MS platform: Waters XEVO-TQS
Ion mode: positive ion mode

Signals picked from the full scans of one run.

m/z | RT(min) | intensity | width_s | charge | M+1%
183.992 | 1.32 | 1.3e7 | 51 | - | -
183.800 | 1.32 | 1.1e7 | 51 | - | -
203.710 | 1.32 | 5.6e6 | 19 | - | -
203.838 | 1.32 | 5.4e6 | 32 | - | -
157.999 | 1.37 | 4.0e7 | 51 | - | -
201.086 | 1.37 | 2.6e7 | 51 | - | -
183.928 | 1.37 | 1.3e7 | 47 | - | -
232.775 | 1.37 | 8.8e6 | 54 | - | -
203.198 | 1.37 | 5.9e6 | 41 | - | -
141.225 | 1.37 | 5.6e6 | 54 | - | -
184.376 | 1.37 | 5.4e6 | 44 | - | -
139.433 | 1.37 | 5.2e6 | 57 | - | -
201.150 | 1.42 | 2.6e7 | 51 | - | -
201.278 | 1.42 | 1.9e7 | 51 | - | -
201.342 | 1.42 | 1.4e7 | 47 | - | -
142.186 | 1.42 | 1.3e7 | 51 | - | -
142.250 | 1.42 | 1.2e7 | 51 | - | -
233.288 | 1.42 | 8.8e6 | 44 | - | -
232.647 | 1.42 | 7.5e6 | 47 | - | -
160.240 | 1.42 | 7.2e6 | 44 | - | -
232.583 | 1.42 | 6.1e6 | 54 | - | -
124.067 | 1.42 | 5.9e6 | 38 | - | -
234.888 | 1.42 | 5.8e6 | 44 | - | -
368.172 | 1.42 | 5.7e6 | 38 | - | -
203.966 | 1.42 | 5.6e6 | 32 | - | -
123.939 | 1.42 | 5.2e6 | 22 | - | -
199.293 | 1.48 | 4.6e7 | 51 | - | -
157.807 | 1.48 | 3.3e7 | 51 | - | -
201.022 | 1.48 | 2.6e7 | 51 | - | -
198.525 | 1.48 | 2.4e7 | 47 | - | -
200.701 | 1.48 | 2.4e7 | 47 | - | -
201.214 | 1.48 | 2.3e7 | 51 | - | -
141.738 | 1.48 | 1.4e7 | 47 | - | -
202.110 | 1.48 | 1.0e7 | 47 | - | -
202.238 | 1.48 | 1.0e7 | 35 | - | -
172.852 | 1.48 | 6.2e6 | 47 | - | -
173.108 | 1.48 | 6.1e6 | 54 | - | -
140.649 | 1.48 | 5.9e6 | 60 | - | -
156.911 | 1.48 | 5.8e6 | 82 | - | -
228.294 | 1.48 | 5.4e6 | 28 | - | -
199.037 | 1.53 | 6.7e7 | 51 | - | -
198.781 | 1.53 | 5.6e7 | 51 | - | -
157.871 | 1.53 | 3.3e7 | 51 | - | -
200.958 | 1.53 | 2.7e7 | 47 | - | -
157.551 | 1.53 | 1.9e7 | 54 | - | -
200.637 | 1.53 | 1.9e7 | 51 | - | -
184.120 | 1.53 | 1.6e7 | 44 | - | -
141.930 | 1.53 | 1.5e7 | 51 | - | -
141.674 | 1.53 | 1.3e7 | 47 | - | -
361.194 | 1.53 | 7.8e6 | 44 | - | -
306.844 | 1.53 | 7.8e6 | 44 | - | -
305.052 | 1.53 | 7.6e6 | 41 | - | -
361.514 | 1.53 | 7.3e6 | 32 | - | -
124.003 | 1.53 | 5.7e6 | 38 | - | -
97.689 | 1.53 | 5.3e6 | 54 | - | -
156.719 | 1.53 | 5.3e6 | 47 | - | -
216.899 | 1.53 | 5.2e6 | 32 | - | -
332.195 | 1.58 | 1.1e8 | 38 | - | -
332.259 | 1.58 | 1.1e8 | 41 | - | -
332.387 | 1.58 | 1.0e8 | 38 | - | -
332.323 | 1.58 | 1.0e8 | 38 | - | -
332.451 | 1.58 | 9.3e7 | 41 | - | -
332.515 | 1.58 | 8.5e7 | 38 | - | -
331.939 | 1.58 | 7.8e7 | 41 | - | -
332.579 | 1.58 | 6.9e7 | 38 | - | -
331.811 | 1.58 | 5.2e7 | 35 | - | -
333.283 | 1.58 | 3.1e7 | 35 | - | -
333.219 | 1.58 | 3.0e7 | 35 | - | -
333.347 | 1.58 | 2.8e7 | 35 | - | -
333.155 | 1.58 | 2.8e7 | 41 | - | -
360.362 | 1.58 | 2.6e7 | 28 | - | -
333.475 | 1.58 | 2.6e7 | 38 | - | -
360.298 | 1.58 | 2.5e7 | 32 | - | -
360.234 | 1.58 | 2.5e7 | 38 | - | -
360.106 | 1.58 | 2.5e7 | 32 | - | -
360.170 | 1.58 | 2.4e7 | 32 | - | -
360.426 | 1.58 | 2.3e7 | 28 | - | -
360.042 | 1.58 | 2.2e7 | 35 | - | -
360.490 | 1.58 | 2.1e7 | 35 | - | -
359.978 | 1.58 | 2.1e7 | 28 | - | -
360.554 | 1.58 | 2.0e7 | 38 | - | -
359.914 | 1.58 | 1.9e7 | 35 | - | -
360.618 | 1.58 | 1.8e7 | 25 | - | -
333.603 | 1.58 | 1.7e7 | 41 | - | -
303.900 | 1.58 | 1.6e7 | 38 | - | -
359.850 | 1.58 | 1.5e7 | 38 | - | -
359.786 | 1.58 | 1.0e7 | 28 | - | -
361.002 | 1.58 | 8.4e6 | 32 | - | -
360.938 | 1.58 | 8.2e6 | 35 | - | -
304.924 | 1.58 | 8.1e6 | 32 | - | -
361.066 | 1.58 | 8.0e6 | 32 | - | -
361.322 | 1.58 | 8.0e6 | 41 | - | -
361.258 | 1.58 | 7.9e6 | 41 | - | -
361.450 | 1.58 | 7.7e6 | 32 | - | -
361.130 | 1.58 | 7.4e6 | 44 | - | -
334.371 | 1.58 | 5.3e6 | 28 | - | -
332.131 | 1.63 | 9.9e7 | 41 | - | -
332.067 | 1.63 | 9.4e7 | 38 | - | -
332.003 | 1.63 | 8.5e7 | 41 | - | -
331.875 | 1.63 | 7.0e7 | 38 | - | -
